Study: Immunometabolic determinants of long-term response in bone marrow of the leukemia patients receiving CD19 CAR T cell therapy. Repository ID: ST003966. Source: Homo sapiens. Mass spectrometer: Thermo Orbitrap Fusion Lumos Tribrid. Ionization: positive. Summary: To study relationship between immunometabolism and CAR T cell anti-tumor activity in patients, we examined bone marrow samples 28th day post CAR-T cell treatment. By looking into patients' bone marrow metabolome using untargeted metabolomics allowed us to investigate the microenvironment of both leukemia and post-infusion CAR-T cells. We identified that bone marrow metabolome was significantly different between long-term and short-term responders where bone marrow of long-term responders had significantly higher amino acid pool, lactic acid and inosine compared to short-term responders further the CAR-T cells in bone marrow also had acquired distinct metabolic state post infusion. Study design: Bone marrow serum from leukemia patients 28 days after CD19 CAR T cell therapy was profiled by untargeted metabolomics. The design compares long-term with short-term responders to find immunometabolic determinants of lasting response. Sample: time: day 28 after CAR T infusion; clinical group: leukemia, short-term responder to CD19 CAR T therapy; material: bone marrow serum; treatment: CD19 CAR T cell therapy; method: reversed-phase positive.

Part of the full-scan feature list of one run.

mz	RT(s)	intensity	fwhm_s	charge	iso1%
348.109	789	2.3e6	8	-	-
140.962	789	1.4e6	14	-	-
280.172	789	1.3e6	9	-	-
804.552	789	1.2e6	7	-	-
277.632	789	1.1e6	7	-	-
800.924	789	9.1e5	6	-	-
308.149	789	8.6e5	5	-	-
683.215	789	7.7e5	6	-	-
419.749	789	7.0e5	4	-	-
552.759	790	3.5e6	7	-	-
369.175	790	1.8e6	7	3	57
772.465	790	1.6e6	4	2	91
730.538	790	1.2e6	7	1	59
679.914	790	1.0e6	7	2	97
181.988	790	8.4e5	9	-	-
758.566	790	7.5e5	6	-	-
628.223	790	7.1e5	4	-	-
195.123	790	6.4e5	7	-	-
169.086	790	6.2e5	6	-	-
580.292	790	3.1e6	7	-	-
184.073	790	2.2e6	11	-	-
112.967	790	1.6e6	34	-	-
318.659	790	1.1e6	6	-	-
667.413	790	1.1e6	6	2	116
109.522	790	8.8e5	7	-	-
754.538	790	8.4e5	8	-	-
523.301	790	8.4e5	4	-	-
771.965	790	8.3e5	2	-	-
285.639	790	8.1e5	6	-	-
362.851	790	7.8e5	6	-	-
124.084	790	7.4e5	8	-	-
760.584	791	3.7e6	14	-	-
756.553	791	2.9e6	14	-	-
701.559	791	2.7e6	12	1	43
675.543	791	1.2e6	9	-	-
592.265	791	1.1e6	4	-	-
832.584	791	1.0e6	7	-	-
297.165	791	7.9e5	4	-	-
459.248	791	6.3e5	4	-	-
595.266	791	5.7e5	3	-	-
703.573	791	1.9e6	14	1	41
295.648	791	1.6e6	8	-	-
522.800	791	6.2e5	4	-	-
119.014	792	3.2e6	12	-	-
178.289	792	2.3e6	3	-	-
130.522	792	1.1e6	12	-	-
285.909	792	7.4e5	10	-	-
165.983	792	5.4e6	25	-	-
496.306	792	2.0e6	7	-	-
524.368	793	4.6e6	17	1	30
991.671	793	4.1e6	9	1	52
195.993	793	2.8e6	16	-	-
591.262	793	1.9e6	6	-	-
520.339	793	1.6e6	14	-	-
182.962	793	1.5e6	13	-	-
354.112	793	7.5e5	5	-	-
154.967	794	1.7e6	22	-	-
178.991	794	1.5e6	14	-	-
125.964	794	1.0e6	31	-	-
108.023	794	9.5e5	5	-	-
235.181	794	7.5e5	7	-	-
140.951	794	6.1e5	4	-	-
100.014	795	2.5e6	8	-	-
540.304	796	8.7e5	9	-	-
126.972	797	4.2e6	24	-	-
167.999	797	1.4e6	25	-	-
537.308	797	7.2e5	6	-	-
149.988	798	1.3e6	25	-	-
108.517	798	7.8e5	5	-	-
290.141	798	2.3e6	9	-	-
544.338	798	1.8e6	8	-	-
280.655	799	1.8e6	10	-	-
166.983	799	6.3e5	11	-	-
596.263	799	5.8e5	11	-	-
147.031	800	2.8e6	16	-	-
132.004	800	2.3e6	21	-	-
173.030	800	1.1e6	20	-	-
145.035	800	3.5e6	32	-	-
289.642	800	2.2e6	10	-	-
150.014	800	1.2e6	15	-	-
290.640	801	9.6e5	7	-	-
122.019	801	6.1e5	22	-	-
289.143	802	1.3e6	13	-	-
296.147	803	2.2e6	15	-	-
621.272	803	6.3e5	10	-	-
122.096	804	6.2e5	31	-	-
288.641	805	3.9e6	12	-	-
288.137	805	8.1e5	10	-	-
296.648	806	8.0e5	10	-	-
174.953	807	6.2e5	18	-	-
111.984	807	2.5e6	7	-	-
110.522	807	7.6e5	14	-	-
130.966	808	2.2e6	6	-	-
152.995	808	1.0e6	21	-	-
139.963	808	8.4e5	20	-	-
111.968	808	2.3e6	7	-	-
271.917	808	5.9e5	16	-	-
130.008	810	1.1e6	16	-	-
111.984	810	2.8e6	2	-	-
138.995	810	1.9e6	17	-	-
